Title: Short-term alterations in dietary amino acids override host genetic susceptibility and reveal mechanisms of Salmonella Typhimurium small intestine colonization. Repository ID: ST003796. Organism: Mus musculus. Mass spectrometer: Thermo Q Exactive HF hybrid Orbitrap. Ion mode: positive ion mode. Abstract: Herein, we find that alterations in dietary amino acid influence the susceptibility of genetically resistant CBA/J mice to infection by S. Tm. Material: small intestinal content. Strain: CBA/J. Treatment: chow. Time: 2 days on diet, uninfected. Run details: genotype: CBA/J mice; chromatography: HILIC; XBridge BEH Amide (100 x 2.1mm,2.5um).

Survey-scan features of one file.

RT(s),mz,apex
345,227.1025,1.5e6
345,337.1061,1.2e6
345,615.2885,8.7e5
345,474.1730,8.1e5
345,533.3254,8.1e5
345,249.1080,7.5e5
345,205.0819,5.4e5
345,348.1399,5.2e5
345,144.0655,4.5e5
345,350.1013,4.4e5
345,499.1290,4.0e5
345,170.6006,3.9e5
345,171.7376,8.9e5
345,111.1477,7.2e5
345,163.1158,5.6e5
345,277.1029,5.5e5
345,230.1518,4.7e5
345,376.1711,3.7e5
345,356.1548,2.0e6
345,384.1147,1.2e6
345,245.1496,9.3e5
345,355.1609,8.4e5
345,221.0954,6.8e5
345,246.1084,4.6e5
346,391.2072,4.2e5
346,153.1584,2.0e6
346,127.0389,5.0e5
346,303.0709,2.2e6
346,267.1338,1.9e6
346,519.1155,1.1e6
346,404.1862,1.0e6
347,433.2655,4.8e5
347,276.1580,2.3e6
347,143.0816,7.8e5
347,413.1235,4.1e5
347,342.1295,1.1e6
347,325.0528,8.2e5
347,245.0768,6.7e5
347,226.0822,5.5e5
347,165.1314,2.7e6
347,271.1222,9.9e5
348,138.0550,8.3e5
348,745.4273,4.9e5
348,279.1339,1.2e6
348,154.1618,4.1e5
348,265.1117,3.2e6
348,209.1033,2.6e6
348,226.1550,8.2e5
348,239.1502,6.6e5
350,265.1118,3.5e6
350,122.0712,5.7e5
350,221.0922,4.6e5
350,146.1289,1.3e6
351,74.0964,3.4e6
351,129.1022,4.0e5
351,423.0898,1.4e6
352,74.0964,3.4e6
352,205.0708,6.1e5
353,303.1550,7.9e5
355,168.0657,1.9e6
356,118.0862,2.7e6
357,182.0813,2.5e6
357,508.2742,7.1e5
357,74.0964,3.1e6
357,486.2921,8.5e5
357,126.1365,1.7e6
357,233.1496,6.7e5
358,307.1400,6.0e5
358,126.1365,3.5e6
358,168.0656,2.4e6
358,165.0547,2.0e6
358,183.0846,1.0e6
358,217.0683,8.3e5
358,288.1076,3.9e5
358,389.2028,5.5e5
359,189.1234,1.6e6
359,688.3872,6.8e5
359,223.1077,6.4e5
359,710.3691,4.0e5
359,211.1053,4.0e5
359,136.0758,3.3e6
359,324.1797,4.7e5
359,86.0605,1.1e6
359,114.0661,9.0e5
359,103.0867,7.0e5
360,304.1866,6.2e5
360,145.0720,6.0e5
360,326.1683,5.6e5
360,74.0964,3.2e6
360,150.0774,7.3e5
360,189.0693,6.0e5
361,600.2913,7.0e5
361,411.1848,5.3e5
361,241.1294,4.5e5
362,147.0441,1.1e6
362,245.1244,4.5e5
362,353.1793,3.9e5
362,183.0846,3.1e6
362,123.0440,2.1e6
362,213.1234,2.0e6
362,306.1446,1.1e6
362,260.1604,1.1e6
362,91.0545,7.0e5
362,95.0494,4.5e5
362,224.1393,1.5e6
362,119.0896,1.4e6
362,160.0968,1.2e6
362,119.0491,1.0e6
362,297.1444,6.7e5
362,230.1247,4.3e5
363,238.1186,6.3e5
363,381.2106,1.1e6
364,74.0964,3.0e6
364,148.0605,1.3e6
364,330.2021,5.8e5
364,138.1026,3.1e6
364,359.2287,1.5e6
364,255.0975,7.6e5
364,217.1183,5.9e5
364,123.0552,4.5e5
364,702.3066,1.1e6
364,316.1866,7.4e5
364,285.1556,5.6e5
364,294.1545,4.7e5
364,221.0955,4.3e5
364,125.1302,3.8e5
364,367.1499,3.8e5
364,154.0499,9.7e5
364,345.2131,6.6e5
364,825.9219,5.3e5
364,959.5205,4.9e5
364,456.2814,4.2e5
365,202.0710,1.3e6
365,401.2393,5.7e5
365,836.9127,5.6e5
365,74.0964,3.0e6
365,357.2130,8.1e5
365,271.1400,2.1e6
365,148.0605,1.6e6
365,511.2511,6.8e5
365,186.0874,4.1e5
366,160.0969,2.4e6
366,592.3088,2.2e6
366,158.0925,9.0e5
366,847.9037,6.3e5
366,516.2990,3.9e5
366,700.3333,3.8e5
366,614.2907,2.2e6
366,533.2330,8.2e5
366,423.2211,8.1e5
366,583.3062,4.3e5
366,230.1519,4.2e5
366,397.2056,3.8e5
366,211.1053,3.8e5
366,495.2964,1.6e6
367,74.0964,3.2e6
367,347.0947,9.3e5
367,277.0893,6.1e5
367,869.8857,6.0e5
367,251.1365,3.3e6
367,636.2725,1.2e6
367,182.0789,8.3e5
367,172.1727,3.4e6
367,165.1314,8.7e5
367,162.0502,8.0e5
367,170.1004,4.8e5
367,171.1645,4.5e5
368,74.0964,2.9e6
368,105.0369,8.9e5
368,196.0945,1.8e6
368,245.1495,1.2e6
368,196.1809,1.1e6
368,122.0633,1.0e6
369,173.1732,5.3e5
369,170.1627,8.1e5
369,162.1125,1.3e6
369,187.1077,5.2e5
370,165.1314,1.6e6
371,70.0651,5.3e5
372,225.1233,6.7e5
372,1042.7999,6.6e5
372,703.8663,4.8e5
372,160.0345,2.7e6
372,296.0092,8.4e5
373,668.8692,6.3e5
373,770.8504,3.3e6
373,838.8378,2.6e6
373,872.8313,6.9e5
373,906.8251,1.6e6
373,263.1365,7.9e5
374,736.8566,7.9e5
374,1008.8059,3.8e5
374,940.8187,5.1e5
374,295.9422,3.9e5
374,74.0964,2.6e6
374,974.8125,1.2e6
374,213.1234,8.7e5
374,804.8440,7.2e5
375,154.0951,1.4e6
375,236.1492,4.7e5
